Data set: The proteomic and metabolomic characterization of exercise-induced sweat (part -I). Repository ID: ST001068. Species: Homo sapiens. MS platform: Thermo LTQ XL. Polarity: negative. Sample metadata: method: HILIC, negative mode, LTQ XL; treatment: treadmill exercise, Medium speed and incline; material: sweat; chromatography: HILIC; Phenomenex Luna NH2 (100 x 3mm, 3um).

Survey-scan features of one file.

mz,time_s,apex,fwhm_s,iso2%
133.014,133,2.4e4,1,-
176.057,134,3.8e4,2,-
128.960,135,2.2e4,1,-
133.015,136,2.6e4,2,-
100.961,136,4.2e4,21,-
128.960,136,3.3e4,3,-
257.070,137,4.0e4,20,-
129.056,137,3.5e4,6,-
186.818,139,2.7e4,1,-
133.016,139,2.2e4,1,-
186.804,141,3.7e4,1,-
128.960,141,2.7e4,2,-
146.046,142,2.4e5,4,-
128.960,144,2.4e4,2,-
247.041,145,2.2e4,3,-
199.073,148,5.2e4,5,-
128.960,151,3.4e4,9,-
129.056,151,3.2e4,7,-
167.021,153,1.4e5,4,-
186.829,153,2.2e4,1,-
129.056,155,2.5e4,1,-
247.042,163,1.2e5,6,-
193.054,164,5.9e4,5,-
249.038,165,5.2e4,6,-
128.960,165,3.4e4,9,-
186.816,165,2.7e4,2,-
137.009,165,2.3e4,2,-
257.070,165,1.1e5,5,-
129.056,165,3.3e4,5,-
186.813,167,3.1e4,3,-
174.100,169,4.4e4,2,-
340.108,169,7.9e4,6,-
173.010,170,4.8e4,2,-
279.060,170,1.2e5,8,-
133.015,170,4.5e4,8,-
186.808,171,4.4e4,2,-
129.056,171,4.0e4,3,-
257.079,172,1.1e6,7,-
130.040,172,1.7e5,5,-
175.045,172,7.6e4,5,-
134.050,173,5.8e4,6,-
128.036,173,3.0e7,7,-
174.041,173,1.2e6,5,-
164.012,174,8.7e4,13,-
196.023,175,7.9e4,10,-
100.961,175,6.4e4,14,-
186.816,177,3.9e4,2,-
229.084,178,5.1e4,5,-
129.056,179,3.4e4,2,-
137.011,181,2.4e4,2,-
129.056,182,3.7e4,1,-
247.042,183,5.5e4,5,-
128.960,183,2.9e4,2,-
129.056,186,3.9e4,4,-
129.057,190,3.2e4,6,-
128.960,191,2.9e4,1,-
174.041,195,4.5e4,6,-
247.042,197,6.9e4,9,-
128.960,197,3.1e4,7,-
193.054,198,4.3e4,9,-
186.823,200,2.6e4,2,-
154.058,200,8.9e4,7,-
257.071,201,9.7e4,8,-
129.056,201,3.0e4,8,-
100.961,202,4.5e4,24,-
128.960,205,2.9e4,3,-
186.822,207,2.2e4,2,-
129.039,207,3.8e4,3,-
186.813,210,3.5e4,2,-
247.042,215,4.5e4,6,-
257.070,215,9.9e4,6,-
193.054,216,6.6e4,4,-
129.056,216,3.0e4,9,-
186.823,216,2.5e4,2,-
166.015,216,2.2e4,2,-
186.803,219,3.0e4,2,-
129.056,220,3.1e4,1,-
129.056,223,2.9e4,3,-
186.803,226,3.1e4,2,-
186.786,229,2.6e4,1,-
118.931,229,2.5e4,2,-
215.068,230,5.7e4,4,-
212.922,230,4.0e5,22,-
128.960,231,4.7e6,24,-
380.844,231,6.2e4,17,-
130.958,233,3.4e5,24,-
214.919,234,6.5e4,12,-
118.931,234,3.2e4,2,-
186.821,235,2.9e4,2,-
298.881,237,5.1e4,16,-
129.963,237,1.1e5,23,-
172.986,239,3.9e4,22,-
296.883,240,1.9e5,19,-
129.056,240,3.5e4,7,-
118.932,243,3.2e4,6,-
186.800,245,3.3e4,2,-
264.029,246,5.3e4,8,-
274.056,248,8.4e4,5,-
129.056,255,3.0e4,6,-
129.056,258,3.0e4,3,-
